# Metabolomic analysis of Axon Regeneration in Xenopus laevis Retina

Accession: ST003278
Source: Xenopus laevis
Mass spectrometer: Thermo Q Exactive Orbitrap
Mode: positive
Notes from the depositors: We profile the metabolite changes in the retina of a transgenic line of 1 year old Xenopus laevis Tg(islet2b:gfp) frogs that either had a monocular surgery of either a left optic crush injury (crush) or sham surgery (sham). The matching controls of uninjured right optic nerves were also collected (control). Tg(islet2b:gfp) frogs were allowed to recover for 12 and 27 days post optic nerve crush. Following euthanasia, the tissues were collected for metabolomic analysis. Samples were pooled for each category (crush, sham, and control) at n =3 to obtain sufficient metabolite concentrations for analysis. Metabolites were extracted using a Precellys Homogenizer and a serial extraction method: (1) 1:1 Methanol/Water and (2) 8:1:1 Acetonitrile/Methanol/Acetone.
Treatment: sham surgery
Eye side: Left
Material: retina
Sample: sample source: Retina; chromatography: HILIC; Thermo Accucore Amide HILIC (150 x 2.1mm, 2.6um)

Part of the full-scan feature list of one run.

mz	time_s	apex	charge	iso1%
352.1810	270	1.9e5	1	24
167.1537	270	1.9e5	-	-
318.2909	270	1.9e5	1	16
273.1661	270	1.9e5	1	14
141.1381	270	1.8e5	-	-
168.1125	270	1.8e5	-	-
119.1258	270	1.8e5	-	-
203.1747	270	1.8e5	-	-
263.0878	270	1.7e5	1	22
353.1438	270	1.7e5	1	24
241.0486	270	1.7e5	1	12
313.1972	270	1.6e5	1	15
87.0920	270	1.6e5	-	-
329.3149	270	1.6e5	1	18
349.1818	270	1.5e5	1	13
160.1326	270	1.4e5	-	-
129.1019	270	1.3e5	-	-
254.1588	270	1.2e5	-	-
95.0605	270	1.2e5	-	-
261.1298	270	1.2e5	-	-
344.2265	270	1.2e5	1	19
183.1616	270	1.2e5	-	-
233.2003	270	1.2e5	1	6
144.9817	270	1.2e5	-	-
113.1073	271	1.6e6	1	15
117.1134	274	3.2e5	-	-
102.0915	274	3.1e5	-	-
232.1147	274	2.8e5	1	9
97.0762	274	1.4e5	-	-
74.0969	275	1.5e6	-	-
86.0968	278	5.1e5	-	-
79.9901	278	1.6e5	-	-
210.1329	279	1.5e6	1	8
113.1073	279	1.2e6	-	-
118.1225	279	8.1e5	1	7
105.0424	279	5.3e5	-	-
111.0917	279	4.8e5	-	-
155.0867	279	4.5e5	1	4
83.0607	279	4.2e5	1	5
232.1147	279	3.7e5	1	8
337.1450	279	3.6e5	1	20
168.1256	279	3.4e5	1	7
256.2989	279	3.3e5	1	20
332.3298	279	3.1e5	1	25
117.1134	279	3.0e5	-	-
304.2987	279	2.9e5	1	20
102.0915	279	2.8e5	1	6
298.3093	279	2.4e5	1	23
97.0762	279	1.5e5	-	-
157.0967	279	1.5e5	-	-
146.1171	279	1.4e5	-	-
273.1662	279	1.3e5	-	-
104.1070	280	1.1e6	1	6
139.1225	280	1.4e5	1	9
153.0897	283	6.3e5	-	-
168.1257	285	2.5e5	-	-
113.1073	289	7.1e5	-	-
134.1172	289	2.9e5	-	-
104.1071	290	8.9e5	1	10
118.1225	290	3.9e5	-	-
105.0424	291	7.3e5	1	4
113.1073	291	6.3e5	-	-
86.0968	291	3.8e5	1	6
83.0608	291	3.4e5	-	-
102.0915	291	2.5e5	-	-
79.9901	291	1.9e5	-	-
134.1172	293	1.2e5	-	-
105.0424	299	7.6e5	1	9
284.3301	300	1.5e6	1	20
83.0607	300	2.6e5	1	4
232.1147	300	2.4e5	1	8
79.9901	300	2.0e5	1	3
256.2989	300	1.6e5	1	16
102.0914	300	1.4e5	1	11
332.3299	300	1.2e5	1	25
304.2987	300	1.2e5	1	23
104.1071	301	1.6e6	1	4
74.0969	301	1.1e6	-	-
113.1073	301	3.5e5	1	8
86.0968	301	3.3e5	1	6
284.3300	312	6.0e5	1	20
102.0914	312	2.2e5	1	5
86.0967	312	2.2e5	-	-
79.9901	312	1.8e5	-	-
113.1073	312	1.3e5	1	5
284.3300	317	2.2e5	1	22
104.1071	317	1.6e5	1	5
104.1071	321	2.0e5	1	7
284.3301	324	2.0e5	1	20
105.0424	325	4.6e5	-	-
284.3300	330	1.6e5	1	21
105.0424	335	2.3e5	-	-
105.0424	340	1.2e6	1	4
232.1147	350	1.7e5	1	9
104.1071	350	1.6e5	-	-
74.0969	355	2.9e5	1	5
102.0915	355	1.4e5	1	5
79.9901	355	1.2e5	1	2
105.0424	357	1.3e6	1	7
284.3300	357	6.2e5	1	20
232.1147	357	2.1e5	-	-
284.3302	365	6.0e5	1	21
104.1071	371	5.4e5	1	5
74.0969	371	3.4e5	1	4
102.0915	371	1.3e5	-	-
284.3300	377	6.2e5	1	20
102.0914	377	2.8e5	1	5
113.1073	377	2.5e5	1	6
83.0607	377	1.8e5	1	5
86.0967	377	1.4e5	1	5
105.0424	380	6.4e5	-	-
104.1071	380	2.7e5	-	-
105.0424	387	9.8e5	1	4
284.3301	387	5.6e5	-	-
104.1071	387	3.9e5	1	5
113.1073	387	2.1e5	-	-
105.0424	392	4.2e5	-	-
105.0424	395	7.6e5	1	4
104.1071	395	3.0e5	-	-
74.0969	395	2.3e5	1	5
113.1073	396	1.7e5	-	-
105.0424	406	2.3e5	-	-
284.3300	410	5.9e5	1	20
113.1073	410	2.7e5	1	5
102.0914	410	2.3e5	1	6
79.9901	410	1.4e5	-	-
284.3301	419	3.9e5	1	20
113.1073	419	1.3e5	-	-
105.0424	421	7.4e5	1	5
104.1071	421	3.8e5	1	5
284.3301	435	4.2e5	1	19
74.0969	435	4.1e5	1	5
113.1073	435	2.1e5	1	7
102.0915	435	1.4e5	1	5
74.0969	451	3.2e5	-	-
113.1073	451	2.4e5	1	8
284.3301	452	5.8e5	1	20
74.0969	452	3.0e5	1	6
273.1662	452	1.4e5	1	14
105.0424	453	9.6e5	1	4
102.0915	454	1.8e5	1	6
284.3301	458	5.2e5	1	20
104.1071	460	1.5e5	-	-
105.0424	463	6.6e5	1	4
284.3301	464	6.8e5	1	20
74.0969	464	3.7e5	1	4
273.1662	464	1.9e5	1	12
102.0915	464	1.5e5	1	4
284.3301	473	3.3e5	1	20
113.1073	473	2.6e5	-	-
102.0915	473	2.5e5	1	5
83.0608	473	1.5e5	-	-
104.1071	474	3.3e5	1	13
284.3301	484	5.4e5	1	20
113.1073	484	4.4e5	1	8
79.9901	484	1.9e5	-	-
86.0968	484	1.5e5	-	-
273.1662	484	1.4e5	1	13
105.0424	485	8.5e5	1	10
102.0915	490	1.8e5	-	-
113.1074	490	1.8e5	1	10
83.0608	490	1.3e5	-	-
284.3302	491	3.3e5	1	20
113.1073	491	2.5e5	1	7
113.1073	499	1.7e5	-	-
105.0424	503	4.2e5	-	-
74.0969	503	2.6e5	-	-
284.3301	506	5.1e5	1	20
113.1073	506	3.6e5	1	8
273.1661	506	1.6e5	1	14
105.0423	506	1.4e5	-	-
102.0915	508	1.9e5	1	5
284.3301	513	1.5e5	1	21
113.1073	513	1.3e5	1	6
102.0915	525	1.3e5	-	-
284.3301	526	3.1e5	1	18
284.3300	530	3.4e5	1	20
273.1661	530	1.2e5	1	13
113.1073	536	1.6e5	1	6
74.0969	545	4.3e5	1	4
284.3301	545	2.6e5	1	18
102.0915	545	2.0e5	1	5
83.0608	545	1.3e5	-	-
284.3302	556	1.7e5	-	-
113.1073	556	1.7e5	1	8
74.0969	564	2.0e5	1	5
113.1073	564	1.3e5	1	7
284.3302	569	1.2e5	1	20
113.1073	570	1.6e5	1	6
104.1071	580	1.8e5	-	-
284.3302	581	1.8e5	1	20
104.1071	581	1.4e5	-	-
74.0969	585	2.2e5	1	4
105.0424	586	6.1e5	-	-
104.1071	586	3.2e5	-	-
113.1073	588	2.3e5	-	-
102.0915	592	2.8e5	1	5
83.0607	592	2.2e5	1	5
284.3301	592	1.8e5	1	21
79.9901	592	1.7e5	1	2
105.0424	595	8.2e5	-	-
104.1071	595	4.6e5	-	-
284.3302	603	1.2e5	1	22
102.0915	605	1.8e5	1	5
83.0608	605	1.4e5	-	-
105.0424	609	1.9e5	-	-
113.1073	612	1.3e5	-	-
102.0915	612	1.3e5	-	-
113.1073	616	2.4e5	-	-
102.0915	616	2.4e5	1	4
284.3301	619	1.6e5	1	17
104.1071	623	1.2e5	-	-
104.1071	653	2.6e5	-	-
74.0969	653	1.4e5	-	-
284.3303	654	1.4e5	1	20
104.1071	662	1.3e6	-	-
113.1073	662	5.3e5	1	6
102.0915	662	4.4e5	1	6
83.0608	662	4.0e5	1	4
284.3302	662	2.5e5	1	20
208.0387	662	1.6e5	1	8
111.0917	662	1.4e5	1	6
79.9902	662	1.3e5	-	-
74.0969	665	2.1e5	-	-
102.0915	674	4.3e5	1	5
83.0608	674	3.0e5	-	-
284.3303	674	2.2e5	1	20
79.9902	674	1.4e5	-	-
111.0917	674	1.3e5	1	6
86.0968	674	1.2e5	-	-
104.1071	677	3.4e5	-	-
74.0969	677	1.8e5	-	-
113.1073	681	2.5e5	1	10
284.3302	682	1.9e5	1	21
113.1073	685	3.7e5	-	-
102.0915	693	2.5e5	1	5
102.0915	699	1.6e5	1	7
105.0424	700	6.1e5	1	5
74.0969	700	5.0e5	-	-
113.1073	700	2.9e5	-	-
83.0608	700	1.6e5	-	-
74.0969	701	4.8e5	-	-
104.1071	703	2.3e5	-	-
113.1073	707	1.3e6	1	7
83.0607	707	1.3e6	1	4
284.3302	707	1.1e6	1	21
102.0915	707	1.1e6	1	6
79.9901	707	5.1e5	-	-
273.1662	707	3.8e5	1	12
86.0968	707	3.7e5	1	6
111.0917	707	3.7e5	1	5
313.1974	707	2.7e5	1	19
105.1105	707	2.3e5	1	2
97.0762	707	2.2e5	1	6
208.0387	707	2.1e5	1	6
95.0606	707	2.0e5	-	-
144.9817	707	1.8e5	1	4
255.1558	707	1.6e5	1	14
279.0924	707	1.6e5	1	13
125.1072	707	1.4e5	1	8
298.3094	707	1.2e5	1	19
256.2990	707	1.2e5	1	17
332.3300	707	1.2e5	1	24
74.0969	715	8.8e5	-	-
83.0608	718	4.9e5	1	5
79.9901	718	2.8e5	1	2
86.0968	718	2.4e5	1	5
111.0917	718	1.8e5	-	-
105.1104	718	1.5e5	-	-
102.1279	718	1.4e5	-	-
279.0924	720	1.3e5	1	16
105.0424	722	1.9e5	-	-
104.1070	724	1.2e6	-	-
83.0607	724	2.4e5	1	5
104.1071	725	9.7e5	-	-
113.1073	726	3.2e5	-	-
284.3301	729	1.6e6	1	18
102.0915	729	1.1e6	1	4
113.1073	729	6.8e5	1	7
86.0968	729	5.3e5	1	5
273.1662	729	2.8e5	1	11
79.9901	729	2.2e5	-	-
88.1124	729	1.7e5	1	4
102.1279	729	1.7e5	1	7
298.3094	729	1.7e5	1	20
111.0917	729	1.6e5	1	7
279.0924	729	1.6e5	1	19
332.3299	729	1.6e5	1	23
313.1973	729	1.5e5	1	16
256.2989	729	1.4e5	1	19
304.2988	729	1.4e5	1	21
75.1003	729	1.3e5	-	-
282.3145	729	1.3e5	1	15
144.9817	730	1.5e5	1	4
74.0969	734	3.2e5	-	-
113.1073	738	2.2e5	-	-
83.0607	738	2.0e5	1	5
74.0969	740	4.0e5	-	-
86.0968	743	7.7e5	1	5
113.1073	743	7.5e5	1	6
83.0608	743	5.9e5	-	-
105.1105	743	3.2e5	-	-
273.1662	743	2.9e5	-	-
102.1279	743	2.8e5	1	8
88.1124	743	2.7e5	1	5
79.9901	743	2.1e5	-	-
75.1003	743	2.0e5	-	-
111.0917	743	1.8e5	1	8
95.0606	743	1.4e5	-	-
97.0763	743	1.3e5	-	-
74.0969	746	1.4e6	-	-
102.0915	748	1.2e6	1	7
83.0608	748	6.5e5	1	5
79.9901	748	3.2e5	1	2
113.1073	750	1.2e6	1	8
86.0968	750	9.3e5	1	5
273.1662	750	6.3e5	1	12
332.3299	750	4.9e5	1	23
298.3093	750	4.8e5	1	16
279.0923	750	4.7e5	1	19
304.2987	750	3.9e5	1	25
256.2989	750	3.9e5	1	20
282.3145	750	3.8e5	1	22
105.1104	750	3.8e5	1	4
352.1811	750	3.6e5	1	23
102.1279	750	3.5e5	1	6
88.1124	750	3.4e5	1	5
79.9901	750	3.3e5	1	2
313.1973	750	3.1e5	1	18
217.1040	750	2.7e5	1	8
300.3250	750	2.5e5	1	22
324.1500	750	2.2e5	1	22
255.1558	750	2.2e5	1	12
111.0917	750	2.2e5	-	-
215.1247	750	2.0e5	1	11
75.1002	750	1.9e5	-	-
203.1748	750	1.9e5	1	10
144.9817	750	1.8e5	-	-
167.1538	750	1.6e5	1	11
337.1451	750	1.5e5	1	21
196.2054	750	1.5e5	1	14
118.1225	750	1.5e5	1	7
146.1171	750	1.4e5	1	8
263.0880	750	1.3e5	1	17
360.3610	750	1.3e5	1	21
353.1440	750	1.3e5	1	30
308.2420	750	1.3e5	1	15
125.1071	750	1.3e5	1	8
250.2004	750	1.3e5	1	11
261.1300	750	1.2e5	1	14
105.0424	752	9.1e5	-	-
102.0916	752	4.8e5	-	-
74.0969	753	1.0e6	-	-
105.0424	756	1.5e5	-	-
102.0915	757	1.0e6	-	-
86.0968	757	6.7e5	-	-
79.9902	757	1.9e5	-	-
95.0607	757	1.5e5	1	6
106.0458	757	1.2e5	-	-
113.1073	759	9.2e5	-	-
74.0969	761	1.3e6	-	-
102.0915	762	1.1e6	-	-
332.3300	762	7.1e5	-	-
86.0968	762	6.9e5	-	-
279.0925	762	6.1e5	1	18
352.1813	762	4.5e5	1	25
217.1041	762	3.1e5	-	-
324.1501	762	2.7e5	1	22
167.1538	762	2.6e5	-	-
263.0881	762	1.9e5	-	-
360.3612	762	1.8e5	-	-
299.3128	762	1.4e5	-	-
83.0608	765	7.7e5	1	4
88.1124	765	6.2e5	1	6
102.1279	765	5.4e5	1	7
106.0458	765	1.8e5	-	-
95.0606	765	1.7e5	-	-
100.1123	765	1.5e5	-	-
97.0763	765	1.4e5	-	-
113.1073	766	1.1e6	1	9
105.1104	766	5.3e5	1	2
79.9901	766	2.6e5	-	-
111.0917	766	2.4e5	1	7
273.1663	767	1.2e6	1	13
332.3300	767	7.6e5	-	-
298.3094	767	7.3e5	1	21
304.2988	767	6.0e5	1	21
256.2990	767	6.0e5	1	17
313.1974	767	5.9e5	1	14
352.1813	767	5.8e5	1	28
282.3146	767	5.6e5	1	20
255.1559	767	3.9e5	1	17
300.3251	767	3.6e5	1	21
215.1248	767	3.5e5	-	-
324.1501	767	2.9e5	1	25
196.2054	767	2.6e5	1	11
146.1172	767	2.5e5	-	-
118.1226	767	2.3e5	-	-
263.0880	767	2.3e5	-	-
337.1452	767	2.3e5	1	24
